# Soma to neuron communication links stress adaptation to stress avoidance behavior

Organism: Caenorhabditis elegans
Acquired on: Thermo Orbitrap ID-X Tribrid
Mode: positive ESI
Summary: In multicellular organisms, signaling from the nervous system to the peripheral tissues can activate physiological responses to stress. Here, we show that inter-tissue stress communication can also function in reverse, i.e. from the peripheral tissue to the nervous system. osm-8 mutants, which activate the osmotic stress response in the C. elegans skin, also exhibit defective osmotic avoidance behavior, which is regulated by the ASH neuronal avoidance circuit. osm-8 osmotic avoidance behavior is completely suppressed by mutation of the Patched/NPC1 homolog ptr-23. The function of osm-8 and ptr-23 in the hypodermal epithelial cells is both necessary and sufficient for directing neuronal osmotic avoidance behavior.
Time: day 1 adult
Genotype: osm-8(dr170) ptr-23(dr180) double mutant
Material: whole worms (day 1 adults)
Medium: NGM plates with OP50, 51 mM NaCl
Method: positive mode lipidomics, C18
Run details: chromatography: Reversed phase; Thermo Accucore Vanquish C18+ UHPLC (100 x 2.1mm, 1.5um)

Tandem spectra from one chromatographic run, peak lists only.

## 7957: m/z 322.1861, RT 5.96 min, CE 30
|M/Z|relative abundance (%)|
|:---|:---|
|62.0319|73|
|63.4110|67|
|105.3563|66|
|115.5491|100|
|190.2457|68|
|259.1392|76|

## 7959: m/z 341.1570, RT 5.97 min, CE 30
|M/Z|relative abundance (%)|
|:---|:---|
|88.1114|54|
|239.7814|48|
|314.2367|45|
|319.3922|39|
|341.1575|100|

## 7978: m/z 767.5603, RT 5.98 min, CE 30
|M/Z|relative abundance (%)|
|:---|:---|
|84.0809|9|
|184.0732|100|
|339.2671|22|
|446.7921|7|
|464.2841|70|
|495.0475|8|
|500.6060|7|

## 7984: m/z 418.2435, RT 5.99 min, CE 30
|M/Z|relative abundance (%)|
|:---|:---|
|63.9583|37|
|76.9912|36|
|85.8725|35|
|88.1120|100|
|102.1269|49|
|135.0165|50|
|224.9888|39|

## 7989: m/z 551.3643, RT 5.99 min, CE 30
|M/Z|relative abundance (%)|
|:---|:---|
|59.0604|70|
|84.0805|54|
|123.1168|100|
|202.1078|96|
|284.6842|99|
|390.3947|61|

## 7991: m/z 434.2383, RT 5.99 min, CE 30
|M/Z|relative abundance (%)|
|:---|:---|
|59.0603|84|
|74.0962|62|
|88.1119|100|
|93.9777|42|
|97.0645|48|
|169.0868|52|
|241.2224|44|
|263.9748|46|
|372.3712|44|

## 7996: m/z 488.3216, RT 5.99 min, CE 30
|M/Z|relative abundance (%)|
|:---|:---|
|59.0604|14|
|88.1116|5|
|265.0618|6|
|311.8595|5|
|321.1261|42|
|377.1877|100|
|433.2478|27|

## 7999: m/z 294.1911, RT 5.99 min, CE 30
|M/Z|relative abundance (%)|
|:---|:---|
|56.5312|56|
|71.3359|57|
|78.6769|55|
|99.6510|53|
|108.8185|51|
|109.1013|100|
|134.1133|53|
|207.0982|82|

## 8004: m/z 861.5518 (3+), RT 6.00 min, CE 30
|M/Z|relative abundance (%)|
|:---|:---|
|184.0732|52|
|184.1699|9|
|202.1077|19|
|216.1230|25|
|284.1854|8|
|285.1812|13|
|298.2014|8|
|476.3170|7|
|485.2863|11|
|617.9042|10|
|674.9199|9|
|723.1416|8|
|768.4611|9|
|789.8462|7|
|790.1754|12|
|790.8452|6|
|861.5521|100|
|1143.2192|8|

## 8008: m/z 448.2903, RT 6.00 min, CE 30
|M/Z|relative abundance (%)|
|:---|:---|
|51.3807|18|
|58.4684|18|
|59.0603|28|
|69.3265|20|
|70.9499|19|
|82.2846|18|
|88.1119|100|
|137.2435|18|
|183.2655|19|

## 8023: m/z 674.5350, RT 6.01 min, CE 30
|M/Z|relative abundance (%)|
|:---|:---|
|73.9464|4|
|184.0731|100|
|335.2360|12|
|353.2472|15|
|380.4599|5|
|474.4871|5|
|511.1803|5|

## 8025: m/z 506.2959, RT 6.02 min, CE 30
|M/Z|relative abundance (%)|
|:---|:---|
|88.1121|100|
|195.9402|34|
|201.9303|34|
|377.1850|44|
|433.2474|56|

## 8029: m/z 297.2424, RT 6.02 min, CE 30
|M/Z|relative abundance (%)|
|:---|:---|
|67.4374|78|
|109.1026|100|
|132.4561|73|
|177.1876|68|
|195.9346|75|

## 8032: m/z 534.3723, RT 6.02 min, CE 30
|M/Z|relative abundance (%)|
|:---|:---|
|57.0872|47|
|59.0604|85|
|68.9081|41|
|97.0644|67|
|369.3004|45|
|377.1861|100|
|433.2482|70|

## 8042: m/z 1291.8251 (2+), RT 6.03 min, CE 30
|M/Z|relative abundance (%)|
|:---|:---|
|184.1694|16|
|202.1075|10|
|216.1228|19|
|284.1852|7|
|285.1814|14|
|298.2007|10|
|367.2589|9|
|385.2688|14|
|485.2856|5|
|499.2991|6|
|581.3852|8|
|768.4659|6|
|782.4864|5|
|816.5099|6|
|993.1597|5|
|1051.6285|5|
|1185.2611|5|
|1291.8313|100|

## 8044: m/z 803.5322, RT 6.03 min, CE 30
|M/Z|relative abundance (%)|
|:---|:---|
|86.0961|4|
|124.9996|3|
|166.1589|3|
|184.0731|100|
|185.0764|22|
|186.0776|13|
|768.4927|8|

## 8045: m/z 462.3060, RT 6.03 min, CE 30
|M/Z|relative abundance (%)|
|:---|:---|
|73.0643|35|
|88.1119|100|
|97.0648|67|
|102.1279|49|
|156.9356|48|

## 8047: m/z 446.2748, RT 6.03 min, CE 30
|M/Z|relative abundance (%)|
|:---|:---|
|77.0289|29|
|77.0345|30|
|88.1122|100|
|135.0331|24|
|181.0374|24|

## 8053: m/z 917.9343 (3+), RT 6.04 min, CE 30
|M/Z|relative abundance (%)|
|:---|:---|
|202.1079|23|
|284.1898|8|
|285.1807|9|
|385.2682|11|
|476.3179|14|
|524.3168|8|
|568.3633|11|
|617.9157|12|
|618.9025|9|
|759.4940|13|
|759.9926|8|
|817.2062|12|
|817.5319|17|
|884.8934|8|
|917.9338|100|
|1143.2368|9|
|1151.7275|12|
|1435.9088|8|

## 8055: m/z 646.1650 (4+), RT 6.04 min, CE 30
|M/Z|relative abundance (%)|
|:---|:---|
|194.4666|22|
|198.8123|21|
|216.1229|36|
|261.2889|23|
|284.1858|33|
|284.6842|27|
|285.1842|24|
|325.7215|29|
|568.3672|32|
|592.6377|35|
|592.8810|27|
|646.1708|100|
|725.2428|22|
|868.5464|32|

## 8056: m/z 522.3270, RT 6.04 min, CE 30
|M/Z|relative abundance (%)|
|:---|:---|
|88.1119|100|
|97.5774|75|

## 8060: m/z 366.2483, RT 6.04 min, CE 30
|M/Z|relative abundance (%)|
|:---|:---|
|56.8148|81|
|63.9172|100|
|63.9969|86|
|87.4011|85|
|168.6268|92|

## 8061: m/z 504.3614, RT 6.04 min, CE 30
|M/Z|relative abundance (%)|
|:---|:---|
|59.0244|30|
|59.0605|59|
|88.1120|100|
|93.0915|29|
|102.1277|32|
|347.1776|64|
|403.2403|72|
|452.2111|28|
|459.3002|30|

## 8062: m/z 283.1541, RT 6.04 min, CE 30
|M/Z|relative abundance (%)|
|:---|:---|
|73.3041|100|
|93.7863|86|
|112.7540|76|
|154.5676|79|

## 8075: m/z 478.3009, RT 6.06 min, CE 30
|M/Z|relative abundance (%)|
|:---|:---|
|88.1120|100|
|129.1999|17|
|268.3695|16|
|268.5898|17|

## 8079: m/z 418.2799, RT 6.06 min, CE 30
|M/Z|relative abundance (%)|
|:---|:---|
|64.9987|75|
|88.1121|100|
|90.9158|63|
|102.1273|72|
|109.1244|64|
|163.0691|61|
|259.7814|75|

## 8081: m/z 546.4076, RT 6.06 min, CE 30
|M/Z|relative abundance (%)|
|:---|:---|
|68.1285|6|
|82.3390|5|
|82.6169|5|
|88.1119|100|
|103.3894|6|
|114.7133|6|
|160.7908|6|
|164.1591|5|

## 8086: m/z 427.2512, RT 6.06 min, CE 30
|M/Z|relative abundance (%)|
|:---|:---|
|122.9672|17|
|123.0806|24|
|194.9974|21|
|265.0730|23|
|279.0903|23|
|281.0706|21|
|310.3158|17|
|427.2494|100|

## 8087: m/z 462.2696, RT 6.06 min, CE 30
|M/Z|relative abundance (%)|
|:---|:---|
|72.0248|71|
|88.1121|91|
|95.0853|62|
|97.0650|82|
|102.1279|100|
|427.2481|85|

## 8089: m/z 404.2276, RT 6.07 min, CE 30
|M/Z|relative abundance (%)|
|:---|:---|
|58.9258|39|
|88.1120|100|
|99.0432|42|
|167.0602|35|

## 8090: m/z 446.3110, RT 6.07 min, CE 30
|M/Z|relative abundance (%)|
|:---|:---|
|88.1119|100|
|102.1273|27|
|113.0603|29|
|119.9430|27|

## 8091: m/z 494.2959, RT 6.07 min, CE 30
|M/Z|relative abundance (%)|
|:---|:---|
|59.0605|100|
|64.0861|87|
|114.0394|78|
|237.0681|73|
|455.8970|78|

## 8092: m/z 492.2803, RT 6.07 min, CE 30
|M/Z|relative abundance (%)|
|:---|:---|
|77.2060|57|
|88.1118|68|
|102.1274|100|
|163.0109|57|

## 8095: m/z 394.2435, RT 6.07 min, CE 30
|M/Z|relative abundance (%)|
|:---|:---|
|52.6579|82|
|73.3264|100|
|149.1677|78|
|188.9592|94|
|328.5836|84|

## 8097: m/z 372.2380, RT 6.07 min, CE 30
|M/Z|relative abundance (%)|
|:---|:---|
|53.2532|49|
|60.8421|49|
|69.5936|51|
|74.7406|50|
|88.1119|100|
|160.1174|49|

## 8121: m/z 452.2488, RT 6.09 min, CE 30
|M/Z|relative abundance (%)|
|:---|:---|
|113.0589|90|
|133.0852|100|
|218.0088|69|
|224.7587|93|
|397.1215|66|
|411.0524|79|

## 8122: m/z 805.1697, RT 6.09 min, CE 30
|M/Z|relative abundance (%)|
|:---|:---|
|86.0964|4|
|123.1168|10|
|166.1594|5|
|184.0731|100|
|185.0767|13|
|186.0780|11|
|202.1073|9|
|216.1228|20|
|284.1856|6|
|285.1824|4|
|298.2021|3|
|325.7197|2|
|367.2612|3|
|432.7790|2|
|485.2857|4|
|533.3374|3|
|768.4822|6|
|769.4785|2|

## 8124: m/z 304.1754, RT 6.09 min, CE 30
|M/Z|relative abundance (%)|
|:---|:---|
|57.4279|78|
|81.5646|100|
|144.6380|79|
|156.8576|84|

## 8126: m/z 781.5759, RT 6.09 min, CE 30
|M/Z|relative abundance (%)|
|:---|:---|
|184.0731|100|
|191.1015|4|
|464.2873|5|
|591.2094|4|
|640.4924|4|
|695.8028|4|

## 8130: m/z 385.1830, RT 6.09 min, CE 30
|M/Z|relative abundance (%)|
|:---|:---|
|51.9445|71|
|88.1116|83|
|97.0650|91|
|109.0643|79|
|255.1201|100|
|291.9766|75|
|297.9202|78|
|376.8873|81|

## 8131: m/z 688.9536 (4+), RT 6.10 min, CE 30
|M/Z|relative abundance (%)|
|:---|:---|
|192.8013|16|
|197.8504|14|
|202.1076|21|
|278.0365|16|
|285.1825|23|
|319.2746|17|
|426.2722|22|
|476.3212|24|
|671.2253|15|
|688.9504|100|
|868.5663|25|
|1348.6554|16|
|1571.4503|17|
|1597.3167|18|

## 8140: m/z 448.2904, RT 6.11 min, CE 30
|M/Z|relative abundance (%)|
|:---|:---|
|88.1117|100|
|99.0440|28|
|169.0868|29|
|223.2004|19|

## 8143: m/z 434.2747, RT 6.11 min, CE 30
|M/Z|relative abundance (%)|
|:---|:---|
|52.9203|37|
|59.0602|47|
|88.1119|100|
|123.9318|35|
|379.0507|37|

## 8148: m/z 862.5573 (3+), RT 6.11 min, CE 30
|M/Z|relative abundance (%)|
|:---|:---|
|184.0730|100|
|184.1698|14|
|202.1079|20|
|216.1234|27|
|284.1868|6|
|285.1823|11|
|325.7215|8|
|629.0848|8|
|679.4918|16|
|723.4822|9|
|790.5148|9|
|803.4799|9|
|862.5504|50|

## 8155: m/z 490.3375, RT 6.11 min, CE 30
|M/Z|relative abundance (%)|
|:---|:---|
|59.0603|48|
|64.4889|36|
|88.1120|100|
|276.0451|36|

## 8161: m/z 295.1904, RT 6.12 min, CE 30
|M/Z|relative abundance (%)|
|:---|:---|
|65.4997|87|
|115.0062|92|
|172.6346|100|

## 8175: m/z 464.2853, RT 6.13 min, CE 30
|M/Z|relative abundance (%)|
|:---|:---|
|53.0779|59|
|70.9269|57|
|88.1116|100|
|99.0444|69|
|130.0528|61|

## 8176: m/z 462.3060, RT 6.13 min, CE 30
|M/Z|relative abundance (%)|
|:---|:---|
|59.0603|64|
|88.1118|100|
|91.8755|41|
|98.8615|47|
|189.1294|41|

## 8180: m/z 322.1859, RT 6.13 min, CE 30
|M/Z|relative abundance (%)|
|:---|:---|
|54.2158|81|
|54.6420|83|
|55.2806|79|
|111.0799|89|
|142.3579|100|
|158.8672|92|

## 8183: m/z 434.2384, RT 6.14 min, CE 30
|M/Z|relative abundance (%)|
|:---|:---|
|68.9678|48|
|73.6239|37|
|88.1118|100|
|281.2763|36|

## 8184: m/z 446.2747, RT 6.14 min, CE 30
|M/Z|relative abundance (%)|
|:---|:---|
|88.1120|100|
|102.1274|39|
|242.9243|24|
|265.1363|23|

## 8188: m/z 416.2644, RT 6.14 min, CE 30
|M/Z|relative abundance (%)|
|:---|:---|
|88.1120|100|
|102.1277|53|
|119.0855|49|
|120.0885|32|
|197.9826|37|

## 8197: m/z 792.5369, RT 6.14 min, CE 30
|M/Z|relative abundance (%)|
|:---|:---|
|84.9778|4|
|101.9540|5|
|184.0731|100|
|617.5175|9|
|631.9578|5|
|708.6070|5|

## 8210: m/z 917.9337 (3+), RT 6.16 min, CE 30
|M/Z|relative abundance (%)|
|:---|:---|
|202.1071|12|
|285.1830|9|
|385.2705|12|
|476.3190|9|
|517.8578|8|
|568.3630|7|
|617.9091|11|
|618.4118|12|
|659.4500|8|
|817.2084|11|
|817.5405|14|
|817.8757|8|
|884.5785|9|
|917.9370|100|
|1151.7343|12|
|1152.7277|7|
|1434.9148|8|
|1435.9203|8|

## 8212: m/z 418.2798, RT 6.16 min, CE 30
|M/Z|relative abundance (%)|
|:---|:---|
|59.0605|58|
|62.9444|37|
|72.9137|51|
|74.0969|55|
|88.1119|100|
|99.0438|40|
|294.2948|40|
|406.2151|45|

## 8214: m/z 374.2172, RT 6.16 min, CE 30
|M/Z|relative abundance (%)|
|:---|:---|
|65.8894|35|
|88.1121|100|
|169.0867|39|
|267.0345|34|

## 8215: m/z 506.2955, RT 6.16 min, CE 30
|M/Z|relative abundance (%)|
|:---|:---|
|88.1121|100|
|125.0586|24|
|258.9245|25|
|492.9633|27|

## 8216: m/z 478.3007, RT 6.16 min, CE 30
|M/Z|relative abundance (%)|
|:---|:---|
|86.9935|11|
|88.1121|100|
|99.0438|12|
|215.0497|14|

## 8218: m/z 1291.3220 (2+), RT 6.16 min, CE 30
|M/Z|relative abundance (%)|
|:---|:---|
|184.1693|57|
|202.1073|23|
|216.1228|65|
|285.1811|28|
|298.2019|15|
|367.2587|11|
|385.2680|20|
|485.2862|13|
|499.3011|14|
|650.4398|9|
|958.6021|9|
|1051.6499|9|
|1100.1971|10|
|1141.2351|17|
|1141.7352|10|
|1241.7843|9|
|1291.3292|100|
|1292.8285|22|

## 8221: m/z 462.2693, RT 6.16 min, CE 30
|M/Z|relative abundance (%)|
|:---|:---|
|59.0603|38|
|76.9468|33|
|88.1119|100|
|99.0447|30|
